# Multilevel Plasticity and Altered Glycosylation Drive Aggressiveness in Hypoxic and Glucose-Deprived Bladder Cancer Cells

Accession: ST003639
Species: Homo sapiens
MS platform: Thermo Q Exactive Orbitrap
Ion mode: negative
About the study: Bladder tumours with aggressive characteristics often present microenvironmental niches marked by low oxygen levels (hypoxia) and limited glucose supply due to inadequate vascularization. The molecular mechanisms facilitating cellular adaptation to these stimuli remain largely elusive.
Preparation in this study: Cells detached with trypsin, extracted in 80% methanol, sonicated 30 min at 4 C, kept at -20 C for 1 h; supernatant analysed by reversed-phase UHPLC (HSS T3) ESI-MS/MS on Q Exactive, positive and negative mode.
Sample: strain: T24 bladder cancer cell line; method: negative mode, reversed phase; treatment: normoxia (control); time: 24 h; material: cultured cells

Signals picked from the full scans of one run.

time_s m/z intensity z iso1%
186 229.960 2.4e5 - -
186 174.963 9.7e4 - -
186 387.860 6.3e4 - -
186 260.933 5.8e4 - -
187 154.087 3.8e5 - -
187 326.844 7.8e4 - -
187 198.908 6.4e4 - -
187 305.910 5.8e4 - -
188 187.870 6.2e4 - -
190 275.073 7.2e5 - -
190 125.096 6.3e5 - -
190 276.995 5.5e5 - -
190 304.014 4.5e5 - -
190 286.026 3.1e5 - -
190 288.041 3.0e5 - -
190 255.073 2.4e5 - -
190 278.944 1.9e5 - -
190 261.022 1.8e5 - -
190 355.011 1.5e5 - -
190 303.018 1.3e5 - -
190 406.952 1.0e5 - -
190 253.016 9.4e4 - -
190 246.927 7.6e4 - -
190 372.990 5.6e4 - -
191 281.011 2.7e5 - -
191 230.965 1.1e5 - -
191 129.991 6.2e4 - -
192 253.076 1.3e5 - -
192 268.920 1.0e5 - -
192 117.018 6.2e4 - -
192 199.894 6.2e4 - -
192 187.792 6.1e4 - -
194 344.209 3.2e5 - -
194 242.917 1.1e5 - -
194 120.898 8.4e4 - -
194 193.050 7.7e4 - -
194 144.909 6.2e4 - -
195 134.874 9.2e4 - -
195 187.869 6.6e4 - -
195 518.834 6.1e4 - -
196 173.118 5.0e5 - -
196 332.220 3.0e5 - -
196 122.987 2.1e5 - -
196 235.961 1.0e5 - -
196 199.899 7.3e4 - -
196 214.863 7.0e4 - -
196 307.938 6.8e4 - -
196 225.062 6.3e4 - -
196 214.796 5.9e4 - -
197 236.969 1.5e5 - -
197 396.839 1.4e5 - -
197 305.919 7.5e4 - -
197 212.958 7.2e4 - -
197 197.082 7.1e4 - -
197 187.869 7.0e4 - -
197 333.793 6.6e4 - -
197 308.887 6.6e4 - -
197 254.942 5.9e4 - -
199 182.955 6.0e5 - -
199 317.034 8.6e4 - -
199 178.924 8.0e4 - -
199 257.955 7.5e4 - -
199 219.176 7.3e4 - -
199 171.871 6.1e4 - -
200 210.950 5.8e5 - -
200 155.107 1.8e5 - -
200 144.045 1.7e5 - -
200 226.913 8.8e4 - -
200 134.047 7.6e4 - -
200 341.837 7.5e4 - -
200 316.826 7.2e4 - -
200 288.928 6.4e4 - -
201 139.977 6.9e4 - -
201 101.924 6.4e4 - -
203 335.863 3.3e5 - -
203 227.093 2.0e5 - -
203 181.054 1.1e5 - -
203 214.891 1.1e5 - -
203 178.986 9.9e4 - -
203 257.104 9.4e4 - -
203 155.071 8.8e4 - -
203 169.874 7.3e4 - -
204 245.012 2.7e5 - -
204 269.937 1.4e5 - -
204 229.109 1.3e5 - -
204 233.062 1.3e5 - -
204 218.932 7.8e4 - -
204 246.927 6.8e4 - -
205 250.988 2.1e5 - -
205 275.046 2.0e5 - -
205 266.961 1.9e5 - -
205 215.010 1.0e5 - -
205 255.010 8.8e4 - -
205 146.024 7.5e4 - -
205 316.816 6.8e4 - -
207 283.876 7.1e4 - -
207 193.877 7.1e4 - -
208 280.942 3.5e5 - -
208 288.807 1.2e5 - -
208 309.868 8.6e4 - -
208 190.935 7.6e4 - -
209 75.008 7.3e4 - -
211 151.040 4.4e5 - -
211 280.999 1.2e5 - -
211 296.971 1.1e5 - -
211 279.862 9.8e4 - -
211 174.894 8.0e4 - -
211 323.030 6.6e4 - -
212 240.880 2.9e5 - -
212 242.876 1.1e5 - -
212 392.848 7.5e4 - -
212 165.041 7.1e4 - -
213 182.995 1.5e5 - -
213 266.886 1.4e5 - -
213 180.913 1.2e5 - -
213 449.849 8.4e4 - -
213 112.980 8.3e4 - -
213 240.830 6.9e4 - -
213 362.052 6.0e4 - -
214 270.964 3.7e5 - -
214 186.113 3.0e5 - -
214 250.859 2.2e5 - -
214 317.881 1.2e5 - -
214 220.963 1.0e5 - -
214 256.839 9.2e4 - -
214 217.878 8.9e4 - -
214 299.825 8.2e4 - -
214 222.864 7.5e4 - -
216 166.993 5.3e5 - -
216 348.975 4.5e5 - -
216 218.965 3.6e5 - -
216 123.946 3.0e5 - -
216 227.974 2.5e5 - -
216 312.948 1.7e5 - -
216 284.919 1.4e5 - -
216 272.960 8.6e4 - -
216 326.905 8.0e4 - -
216 99.008 8.0e4 - -
216 283.876 7.8e4 - -
216 250.977 7.4e4 - -
216 538.749 7.1e4 - -
216 226.862 7.0e4 - -
216 174.950 7.0e4 - -
217 252.947 5.9e5 - -
217 143.901 2.6e5 - -
217 147.941 1.9e5 - -
217 282.914 1.7e5 - -
217 456.789 1.6e5 - -
217 219.067 1.5e5 - -
217 210.984 1.4e5 - -
217 328.920 1.1e5 - -
217 321.874 8.3e4 - -
217 200.955 6.3e4 - -
218 466.818 4.5e5 - -
218 105.935 2.4e5 - -
218 182.997 2.3e5 - -
218 298.959 2.2e5 - -
218 182.922 1.8e5 - -
218 348.941 1.3e5 - -
218 328.886 1.0e5 - -
218 378.847 9.8e4 - -
218 163.040 9.6e4 - -
218 112.952 9.3e4 - -
218 192.950 8.9e4 - -
218 175.951 7.6e4 - -
218 123.008 7.1e4 - -
218 246.927 6.7e4 - -
220 336.860 3.5e5 - -
220 306.870 2.4e5 - -
220 253.076 1.1e5 - -
220 180.989 9.4e4 - -
220 202.009 8.2e4 - -
220 424.785 7.7e4 - -
220 318.908 6.3e4 - -
221 193.051 2.8e5 - -
221 368.844 1.0e5 - -
221 189.113 6.6e4 - -
222 150.001 2.2e5 - -
222 289.062 1.6e5 - -
222 289.797 1.4e5 - -
222 330.066 9.6e4 - -
222 438.858 9.1e4 - -
222 214.898 7.8e4 - -
222 248.913 7.5e4 - -
222 217.866 6.0e4 - -
224 144.943 4.5e5 - -
224 244.986 2.3e5 - -
224 259.028 2.2e5 - -
224 174.968 1.1e5 - -
224 214.891 1.0e5 - -
224 301.062 9.1e4 - -
224 99.008 7.6e4 - -
224 169.874 7.4e4 - -
225 185.082 2.9e5 - -
225 212.916 1.2e5 - -
225 196.984 1.2e5 - -
225 252.830 1.1e5 - -
225 174.963 1.0e5 - -
225 308.887 8.6e4 - -
225 310.903 8.2e4 - -
